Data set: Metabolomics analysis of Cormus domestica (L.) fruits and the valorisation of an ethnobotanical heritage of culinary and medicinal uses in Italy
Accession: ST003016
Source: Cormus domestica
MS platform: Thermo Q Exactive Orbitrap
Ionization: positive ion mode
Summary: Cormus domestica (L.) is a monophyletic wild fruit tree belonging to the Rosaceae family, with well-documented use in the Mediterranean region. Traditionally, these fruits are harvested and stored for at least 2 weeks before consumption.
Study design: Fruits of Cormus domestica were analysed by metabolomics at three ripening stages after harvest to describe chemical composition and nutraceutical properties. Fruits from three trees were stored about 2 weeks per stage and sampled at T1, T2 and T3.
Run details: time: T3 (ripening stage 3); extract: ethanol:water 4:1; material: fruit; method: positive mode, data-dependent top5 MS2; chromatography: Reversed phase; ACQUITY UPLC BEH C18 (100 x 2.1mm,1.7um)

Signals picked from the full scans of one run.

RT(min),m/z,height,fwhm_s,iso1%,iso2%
7.44,367.172,1.1e6,42,-,-
7.44,407.204,5.2e5,72,-,-
7.45,353.193,2.2e6,4,-,-
7.45,192.138,1.8e6,3,-,-
7.45,236.222,1.1e6,3,-,-
7.45,115.112,9.9e5,4,-,-
7.45,425.251,5.7e5,7,-,-
7.47,251.125,2.6e6,4,-,-
7.47,179.104,2.1e6,3,-,-
7.47,139.112,1.9e6,8,-,-
7.47,157.122,1.2e6,5,-,-
7.47,261.110,6.4e5,4,-,-
7.47,333.167,4.8e5,19,-,-
7.48,293.136,1.6e6,4,-,-
7.48,229.143,7.3e5,4,-,-
7.49,295.151,2.0e6,5,16,-
7.49,115.039,9.9e5,12,-,-
7.49,336.289,9.1e5,14,-,-
7.49,179.107,7.6e5,4,-,-
7.49,349.162,5.4e5,12,-,-
7.51,701.493,2.5e6,4,76,-
7.51,255.157,1.7e6,6,-,-
7.51,281.136,1.5e6,4,-,-
7.51,679.512,1.1e6,3,78,-
7.51,690.503,9.1e5,3,72,-
7.51,259.154,5.4e5,3,-,-
7.52,275.161,1.4e6,5,-,-
7.52,221.151,1.3e6,4,-,-
7.52,365.193,1.2e6,8,-,-
7.52,253.180,1.1e6,6,-,-
7.52,199.169,9.8e5,5,-,-
7.53,237.146,2.6e6,4,-,-
7.53,265.177,2.5e6,6,16,-
7.53,151.148,8.1e5,3,-,-
7.53,229.180,6.0e5,3,-,-
7.53,193.120,5.0e5,3,-,-
7.53,207.174,5.0e5,5,-,-
7.55,143.033,9.1e5,3,-,-
7.55,272.258,7.4e5,8,-,-
7.56,369.188,5.1e6,8,19,-
7.56,241.141,2.2e6,5,-,-
7.56,199.130,1.6e6,6,-,-
7.56,187.133,8.1e5,6,-,-
7.57,163.039,3.0e6,4,-,-
7.57,263.162,2.9e6,4,-,-
7.57,181.049,2.8e6,4,-,-
7.57,188.201,1.9e6,4,-,-
7.57,385.220,1.3e6,4,-,-
7.57,162.991,1.3e6,6,-,-
7.57,241.177,8.0e5,7,-,-
7.59,334.274,4.9e5,11,-,-
7.60,281.172,4.0e6,9,15,-
7.60,265.141,1.3e6,5,-,-
7.60,141.127,9.3e5,9,-,-
7.60,351.214,7.0e5,8,-,-
7.60,225.149,6.8e5,5,-,-
7.62,758.035,2.6e6,5,97,-
7.62,173.165,1.3e6,3,-,-
7.62,736.054,1.3e6,4,80,-
7.62,747.044,1.1e6,3,89,-
7.62,197.115,7.1e5,4,-,-
7.63,141.958,3.6e6,11,-,-
7.63,172.169,1.4e6,4,-,-
7.63,261.146,1.1e6,4,-,-
7.63,228.232,8.0e5,3,-,-
7.63,246.243,6.0e5,6,-,-
7.63,513.020,4.9e5,3,-,-
7.63,163.112,4.8e5,6,-,-
7.64,395.167,1.7e6,3,-,-
7.66,239.125,1.9e6,5,-,-
7.66,293.136,1.1e6,4,-,-
7.66,221.114,5.0e5,5,-,-
7.67,335.183,1.2e6,22,-,-
7.70,125.986,4.3e6,15,-,-
7.70,143.034,8.6e5,7,-,-
7.70,543.387,5.6e5,3,75,-
7.70,348.289,5.4e5,3,-,-
7.71,151.148,4.1e6,3,-,-
7.71,229.180,3.0e6,3,-,-
7.71,814.578,2.5e6,5,86,-
7.71,169.159,1.7e6,3,-,-
7.71,215.164,1.3e6,5,-,-
7.71,528.733,1.1e6,5,86,-
7.71,337.198,1.1e6,7,-,-
7.71,550.715,9.6e5,5,93,-
7.71,792.596,7.0e5,5,101,-
7.71,232.191,6.9e5,3,-,-
7.71,803.586,6.3e5,3,101,-
7.71,259.128,6.3e5,5,-,-
7.72,186.221,1.9e6,4,-,-
7.72,369.225,5.6e5,6,-,-
7.72,313.162,4.7e5,7,-,-
7.74,141.958,3.5e6,7,-,-
7.74,263.162,2.0e6,4,-,-
7.74,162.991,1.3e6,9,-,-
7.74,363.178,7.5e5,5,-,-
7.74,183.138,6.8e5,7,-,-
7.75,233.151,1.2e6,4,-,-
7.75,244.227,1.2e6,3,-,-
7.75,193.159,6.3e5,5,-,-
7.75,437.214,5.0e5,71,-,-
7.78,239.161,3.7e6,3,-,-
7.78,241.141,1.8e6,9,-,-
7.78,566.427,1.4e6,4,99,-
7.78,197.154,1.0e6,9,-,-
7.78,573.755,9.0e5,4,116,-
7.78,581.082,8.0e5,3,132,-
7.78,247.130,6.9e5,3,-,-
7.79,223.169,2.1e6,4,-,-
7.79,588.409,1.5e6,4,122,-
7.79,261.146,1.2e6,7,-,-
7.79,871.120,1.1e6,4,104,-
7.79,205.158,7.7e5,4,-,-
7.79,339.214,5.9e5,15,-,-
7.79,177.164,5.0e5,3,-,-
7.79,274.274,4.7e5,5,-,-
7.80,255.195,3.8e6,5,15,-
7.80,237.185,1.4e6,6,-,-
7.80,272.222,6.3e5,4,-,-
7.82,539.210,1.7e6,3,-,-
7.82,325.162,1.1e6,5,-,-
7.82,172.206,1.0e6,3,-,-
7.82,143.034,8.5e5,7,-,-
7.82,300.253,7.5e5,4,-,-
7.83,223.167,1.2e6,3,-,-
7.83,334.274,7.0e5,6,-,-
7.83,195.138,5.6e5,24,-,-
7.85,125.986,4.7e6,8,-,-
7.85,277.141,3.1e6,4,-,-
7.85,255.159,1.9e6,4,-,-
7.85,321.204,7.8e5,6,-,-
7.85,272.185,5.4e5,3,-,-
7.86,278.028,1.9e6,3,-,-
7.86,256.046,1.8e6,4,-,-
7.86,184.985,1.7e6,153,-,-
7.86,626.104,1.1e6,4,121,-
7.86,246.243,9.6e5,3,-,-
7.86,604.122,7.5e5,4,130,-
7.86,182.985,5.7e5,123,-,-
7.86,618.777,5.0e5,4,90,-
7.87,336.289,1.2e6,4,-,-
7.89,267.193,2.5e6,4,-,-
7.89,227.104,6.7e5,3,-,-
7.89,483.256,5.0e5,80,-,-
7.90,423.235,9.5e5,6,-,-
7.90,186.981,7.0e5,151,-,-
7.90,145.954,5.8e5,201,-,-
7.91,244.191,3.0e6,3,-,-
7.91,266.173,2.8e6,3,-,-
7.91,226.180,2.1e6,3,-,-
7.91,202.216,1.5e6,4,-,-
7.91,289.177,6.5e5,4,-,-
7.93,297.196,1.4e6,6,-,-
7.93,187.180,1.0e6,3,-,-
7.93,663.799,6.7e5,3,104,-
7.93,642.151,5.4e5,3,-,-
7.95,141.958,4.1e6,13,-,-
7.95,351.178,2.5e6,9,20,-
7.95,127.979,2.2e6,172,-,-
7.95,249.185,1.5e6,4,-,-
7.95,210.999,1.1e6,3,-,-
7.95,271.167,9.5e5,3,-,-
7.95,229.180,9.5e5,8,-,-
7.95,215.164,5.9e5,7,-,-
7.95,105.963,4.8e5,192,-,-
7.97,125.986,4.8e6,7,-,-
7.97,262.033,2.9e6,4,-,-
7.97,237.146,2.3e6,6,12,-
7.97,151.950,2.2e6,244,-,-
7.97,240.051,1.4e6,4,-,-
7.97,162.991,1.3e6,134,-,-
7.97,228.232,1.1e6,4,-,-
7.97,367.209,1.1e6,34,-,-
7.98,279.093,5.6e6,4,19,-
7.98,282.204,5.1e6,5,15,-
7.98,228.196,4.4e6,4,15,-
7.98,250.178,3.6e6,5,15,-
7.98,301.075,3.5e6,4,18,-
7.98,247.130,2.0e6,4,-,-
7.98,165.127,1.3e6,4,-,-
7.98,225.148,1.0e6,5,-,-
7.98,323.146,5.3e5,9,-,-
7.99,447.292,1.4e6,7,24,-
7.99,249.146,8.7e5,6,-,-
7.99,338.166,6.1e5,3,-,-
8.02,129.052,4.7e6,102,-,-
8.02,225.196,1.3e6,3,-,-
8.02,115.039,9.5e5,84,-,-
8.02,235.167,7.7e5,5,-,-
8.02,145.990,5.8e5,417,-,-
8.03,295.188,2.0e6,5,-,-
8.05,173.985,6.1e6,103,-,-
8.05,125.986,4.9e6,6,-,-
8.05,194.151,3.8e6,4,-,-
8.05,248.104,2.5e6,4,17,-
8.05,226.122,2.3e6,3,-,-
8.05,323.183,1.1e6,11,-,-
8.05,347.183,9.6e5,6,-,-
8.05,198.185,9.5e5,4,-,-
8.05,335.219,9.2e5,5,-,-
8.05,325.200,6.2e5,20,-,-
8.05,247.012,5.3e5,196,-,-
8.05,317.172,5.1e5,14,-,-
8.06,336.289,9.7e5,6,-,-
8.08,141.958,4.1e6,7,-,-
8.08,223.169,1.4e6,6,-,-
8.09,346.310,4.3e6,3,-,-
8.09,217.143,2.9e6,4,-,-
8.09,383.168,1.5e6,3,-,-
8.09,362.305,1.1e6,4,-,-
8.09,207.174,9.3e5,6,-,-
8.09,225.185,8.5e5,6,-,-
8.09,411.235,7.6e5,13,-,-
8.09,363.214,7.4e5,9,-,-
8.09,228.232,6.5e5,4,-,-
8.10,267.193,2.7e6,4,-,-
8.10,261.146,2.2e6,4,-,-
8.10,245.151,1.8e6,6,17,-
8.10,247.167,1.5e6,5,-,-
8.10,239.164,1.2e6,6,-,-
8.10,221.153,6.8e5,5,-,-
8.12,349.198,1.1e6,15,-,-
8.12,205.158,7.9e5,4,-,-
8.12,105.033,6.8e5,3,-,-
8.13,348.326,5.5e6,7,23,-
8.13,141.958,4.2e6,10,-,-
8.13,251.161,2.8e6,4,-,-
8.13,247.130,1.7e6,4,-,-
8.13,207.138,1.2e6,4,-,-
8.13,243.195,8.1e5,4,-,-
8.13,281.209,8.0e5,5,-,-
8.13,305.209,5.0e5,6,-,-
8.14,291.156,2.0e6,4,-,-
8.14,269.175,1.4e6,5,-,-
8.14,334.274,5.9e5,3,-,-
8.16,527.334,1.2e6,5,28,-
8.16,319.188,1.1e6,8,-,-
8.16,235.130,7.9e5,7,-,-
8.17,319.151,2.9e6,4,-,-
8.17,297.169,2.7e6,4,-,-
8.18,263.056,2.1e6,16,-,-
8.18,308.185,1.7e6,3,-,-
8.18,330.167,1.5e6,5,-,-
8.18,367.172,1.4e6,4,-,-
8.20,346.310,4.1e6,3,-,-
8.20,246.243,1.4e6,3,-,-
8.20,355.245,1.2e6,3,-,-
8.20,333.263,1.1e6,3,-,-
8.20,223.063,9.7e5,18,-,-
8.21,249.206,1.9e6,5,-,-
8.21,227.164,1.5e6,6,-,-
8.21,253.141,1.4e6,5,-,-
8.21,195.138,1.1e6,7,-,-
8.21,194.118,1.0e6,10,-,-
8.21,149.132,5.9e5,13,-,-
8.22,143.034,8.6e5,90,-,-
8.22,193.119,7.5e5,3,-,-
8.24,348.990,1.7e6,4,-,-
8.24,350.987,1.5e6,4,-,-
8.24,329.005,1.3e6,4,-,-
8.24,327.008,1.3e6,4,-,-
8.24,352.984,5.3e5,4,-,-
8.25,171.138,1.3e6,6,-,-
8.25,364.321,7.4e5,6,-,-
8.25,211.133,6.5e5,6,-,-
8.27,237.146,2.5e6,4,-,-
8.27,277.143,1.9e6,4,-,-
8.27,215.164,7.8e5,6,-,-
8.27,423.199,7.0e5,5,-,-
8.27,405.225,4.8e5,29,-,-
8.28,149.023,1.9e6,6,-,-
8.28,311.183,1.1e6,10,-,-
8.28,291.157,1.1e6,6,-,-
8.28,181.050,4.8e5,7,-,-
8.29,348.326,2.9e6,3,-,-
8.29,172.169,2.5e6,5,-,-
8.29,267.157,2.3e6,5,-,-
8.29,348.274,2.0e6,4,21,-
8.29,194.151,9.1e5,3,-,-
8.29,213.185,6.1e5,10,-,-
8.29,181.158,6.0e5,7,-,-
8.31,125.986,4.6e6,6,-,-
8.31,276.268,3.3e6,3,-,-
8.31,259.094,2.5e6,4,-,-
8.31,295.227,1.8e6,5,-,-
8.31,163.039,1.6e6,5,-,-
8.31,273.206,5.1e5,3,-,-
8.31,369.196,4.9e5,7,-,-
8.31,355.209,4.7e5,31,-,-
8.32,275.162,4.4e6,4,16,-
8.32,253.180,2.5e6,7,14,-
8.32,409.219,1.2e6,15,26,-
8.32,235.168,9.8e5,11,-,-
8.33,346.310,4.6e6,4,26,-
8.33,263.125,2.2e6,4,-,-
8.33,351.214,1.6e6,7,-,-
8.33,140.068,1.6e6,101,-,-
8.33,181.122,1.2e6,5,-,-
8.33,336.289,7.8e5,3,-,-
8.33,207.135,5.0e5,15,-,-
8.35,527.334,3.8e6,4,33,-
8.35,367.172,1.0e6,4,-,-
8.35,469.331,7.3e5,3,-,-
8.35,277.072,4.9e5,24,-,-
8.36,141.958,3.8e6,5,-,-
8.37,299.183,2.3e6,4,-,-
8.37,333.167,4.7e5,7,-,-
8.39,348.326,3.0e6,4,-,-
8.39,305.209,1.4e6,4,-,-
8.39,321.203,8.1e5,10,-,-
8.39,427.230,5.4e5,3,-,-
8.40,125.986,4.6e6,6,-,-
8.40,244.227,2.1e6,3,-,-
8.40,311.219,2.0e6,4,-,-
8.40,187.133,1.5e6,5,-,-
8.40,191.179,1.3e6,3,-,-
8.40,201.148,1.2e6,5,-,-
8.40,271.227,1.1e6,3,-,-
8.40,253.216,1.1e6,4,-,-
8.40,272.258,8.8e5,6,-,-
8.40,151.148,7.4e5,4,-,-
8.40,265.156,6.6e5,3,-,-
8.40,137.132,6.4e5,13,-,-
8.40,256.227,5.0e5,3,-,-
8.41,267.156,1.4e6,3,-,-
8.41,317.136,1.3e6,3,-,-
8.43,307.188,1.7e6,7,18,-
8.43,127.964,5.3e5,198,-,-
8.43,285.206,5.0e5,8,-,-
8.44,141.958,3.9e6,9,-,-
8.44,170.096,8.6e5,6,-,-
8.44,245.175,4.8e5,3,-,-
8.45,227.164,3.0e6,4,-,-
8.45,209.154,1.3e6,4,-,-
8.45,153.127,8.8e5,6,-,-
8.45,299.221,5.4e5,6,-,-
8.47,132.958,5.8e6,232,-,-
8.47,351.178,1.8e6,4,19,-
8.47,343.209,1.2e6,3,-,-
8.47,505.334,6.8e5,7,-,-
8.48,243.195,4.8e5,5,-,-
8.48,347.219,4.7e5,7,-,-
8.50,317.172,3.5e6,4,-,-
8.50,160.005,1.2e6,184,-,-
8.51,143.107,4.3e6,3,-,-
8.51,348.326,4.0e6,4,-,-
8.51,252.232,1.8e6,3,-,-
8.51,277.179,1.4e6,7,-,-
8.52,437.193,5.9e6,3,26,-
8.52,346.310,5.4e6,4,24,-
8.52,415.211,1.9e6,3,-,-
8.52,432.238,1.1e6,3,-,-
8.52,453.167,9.6e5,3,-,-
8.52,149.096,7.1e5,3,-,-
8.52,336.290,4.9e5,6,-,-
8.54,151.005,4.6e6,231,-,-
8.55,307.224,5.9e6,4,16,-
8.55,125.986,4.7e6,34,-,-
8.55,306.264,1.2e6,3,-,-
8.55,267.232,1.1e6,4,-,-
8.55,311.220,9.0e5,4,-,-
8.55,383.200,8.7e5,3,-,-
8.55,319.188,8.6e5,6,-,-
8.55,228.232,7.6e5,5,-,-
8.56,105.033,2.4e6,4,-,-
8.56,167.070,1.1e6,4,-,-
8.56,263.162,1.0e6,6,-,-
8.59,172.988,6.5e5,157,-,-
8.59,333.167,5.4e5,4,-,-
8.60,341.157,5.4e6,5,18,-
8.60,319.175,9.5e5,3,-,-
8.60,228.268,9.1e5,3,-,-
8.62,353.230,2.9e6,4,-,-
8.62,615.404,2.5e6,3,-,-
8.62,275.162,1.9e6,5,-,-
8.62,253.180,1.6e6,5,-,-
8.62,637.386,1.4e6,3,-,-
8.62,327.179,1.2e6,4,-,-
8.62,308.185,1.0e6,3,-,-
8.63,337.104,5.9e5,3,-,-
8.63,331.188,4.8e5,7,-,-
8.64,253.141,5.4e6,3,13,10
8.64,274.274,3.8e6,4,-,-
8.64,231.159,2.2e6,3,-,-
8.64,247.167,6.9e5,8,-,-
8.66,299.162,4.4e6,4,-,-
8.66,335.219,4.1e6,8,19,-
8.66,129.127,3.0e6,3,-,-
8.66,221.117,2.0e6,3,-,-
8.66,309.205,1.0e6,7,-,-
8.66,313.237,9.6e5,8,-,-
8.66,281.172,9.6e5,9,-,-
8.66,361.235,9.5e5,6,-,-
8.66,467.262,6.4e5,18,-,-
8.67,348.326,4.6e6,3,24,-
8.67,199.169,4.2e6,4,-,-
8.67,111.117,3.6e6,4,-,-
8.67,318.300,1.4e6,3,-,-
8.67,267.157,1.4e6,4,-,-
8.67,349.198,1.2e6,5,-,-
